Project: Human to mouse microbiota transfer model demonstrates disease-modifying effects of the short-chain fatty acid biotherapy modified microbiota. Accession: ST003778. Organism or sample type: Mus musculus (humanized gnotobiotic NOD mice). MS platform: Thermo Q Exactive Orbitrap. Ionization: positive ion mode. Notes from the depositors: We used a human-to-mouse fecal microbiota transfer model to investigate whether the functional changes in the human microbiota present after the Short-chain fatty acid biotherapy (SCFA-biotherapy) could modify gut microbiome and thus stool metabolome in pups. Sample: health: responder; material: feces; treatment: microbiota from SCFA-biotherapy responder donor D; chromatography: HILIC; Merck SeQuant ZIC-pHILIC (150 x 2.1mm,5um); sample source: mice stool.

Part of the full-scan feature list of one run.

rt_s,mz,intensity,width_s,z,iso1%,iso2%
290,411.238,3.3e6,24,-,-,-
290,316.225,2.4e6,5,-,-,-
290,375.217,2.4e6,43,-,-,-
290,357.206,2.2e6,27,-,-,-
290,388.187,2.1e6,7,-,-,-
290,439.256,2.0e6,6,-,-,-
290,367.211,1.7e6,13,-,-,-
290,442.245,1.6e6,15,-,-,-
290,277.130,1.5e6,5,-,-,-
290,394.229,1.5e6,21,-,-,-
290,379.306,1.4e6,10,-,-,-
290,315.194,1.4e6,10,-,-,-
290,363.156,1.4e6,64,-,-,-
290,407.239,1.3e6,9,-,-,-
290,630.300,1.3e6,9,-,-,-
290,532.299,1.2e6,14,-,-,-
290,348.193,1.1e6,5,-,-,-
290,155.107,1.0e6,21,-,-,-
290,257.176,1.0e6,21,-,-,-
291,327.218,5.0e6,8,-,-,-
291,332.219,4.0e6,8,-,-,-
291,405.220,2.9e6,5,-,-,-
291,362.172,2.8e6,6,-,-,-
291,334.178,2.7e6,8,-,-,-
291,251.165,2.6e6,11,-,-,-
291,332.183,2.6e6,10,-,-,-
291,444.260,2.3e6,35,-,-,-
291,137.096,1.9e6,10,-,-,-
291,219.139,1.9e6,8,-,-,-
291,324.193,1.9e6,7,-,-,-
291,366.203,1.8e6,12,-,-,-
291,373.200,1.8e6,24,-,-,-
291,350.208,1.7e6,15,-,-,-
291,380.218,1.6e6,8,-,-,-
291,289.178,1.6e6,7,-,-,-
291,350.173,1.5e6,13,-,-,-
291,398.230,1.5e6,6,-,-,-
291,424.208,1.4e6,11,-,-,-
291,273.185,1.4e6,7,-,-,-
291,285.182,1.4e6,7,-,-,-
291,343.188,1.4e6,19,-,-,-
291,292.213,1.3e6,7,-,-,-
291,496.305,1.3e6,5,-,-,-
291,376.187,1.3e6,10,-,-,-
291,468.214,1.3e6,15,-,-,-
291,342.203,1.3e6,8,-,-,-
291,407.183,1.2e6,12,-,-,-
291,255.160,1.2e6,12,-,-,-
291,329.171,1.1e6,54,-,-,-
291,402.285,1.1e6,8,-,-,-
291,433.268,1.0e6,6,-,-,-
292,425.240,4.9e6,6,1,28,-
292,347.244,4.6e6,5,-,-,-
292,326.173,4.1e6,13,-,-,-
292,541.267,4.0e6,6,-,-,-
292,364.270,3.6e6,7,-,-,-
292,446.276,3.2e6,8,-,-,-
292,345.229,3.0e6,9,1,38,-
292,338.173,2.9e6,7,-,-,-
292,410.164,2.8e6,7,-,-,-
292,393.228,2.8e6,29,-,-,-
292,336.193,2.6e6,8,-,-,-
292,535.275,2.6e6,6,-,-,-
292,328.223,2.4e6,8,-,-,-
292,239.165,2.0e6,6,-,-,-
292,354.204,2.0e6,5,-,-,-
292,300.180,1.9e6,8,-,-,-
292,364.188,1.9e6,23,-,-,-
292,307.166,1.7e6,9,-,-,-
292,365.172,1.7e6,33,-,-,-
292,545.292,1.7e6,5,-,-,-
292,417.203,1.7e6,43,-,-,-
292,465.235,1.7e6,10,-,-,-
292,341.196,1.6e6,4,-,-,-
292,507.283,1.6e6,13,-,-,-
292,195.139,1.6e6,11,-,-,-
292,271.167,1.6e6,10,-,-,-
292,409.198,1.6e6,11,-,-,-
292,347.161,1.5e6,12,-,-,-
292,181.087,1.5e6,8,-,-,-
292,310.178,1.5e6,6,-,-,-
292,451.210,1.4e6,18,-,-,-
292,385.222,1.4e6,34,-,-,-
292,376.233,1.4e6,7,-,-,-
292,432.214,1.4e6,22,-,-,-
292,275.186,1.3e6,8,-,-,-
292,410.226,1.3e6,8,-,-,-
292,473.235,1.3e6,6,-,-,-
292,491.247,1.3e6,21,-,-,-
292,361.222,1.3e6,9,-,-,-
292,328.188,1.3e6,13,-,-,-
292,438.227,1.2e6,11,-,-,-
292,456.214,1.2e6,22,-,-,-
292,429.247,1.1e6,8,-,-,-
292,635.343,1.1e6,8,-,-,-
292,367.187,1.1e6,25,-,-,-
292,404.180,1.0e6,9,-,-,-
292,265.143,1.0e6,22,-,-,-
292,221.154,1.0e6,24,-,-,-
293,358.198,3.9e6,21,-,-,-
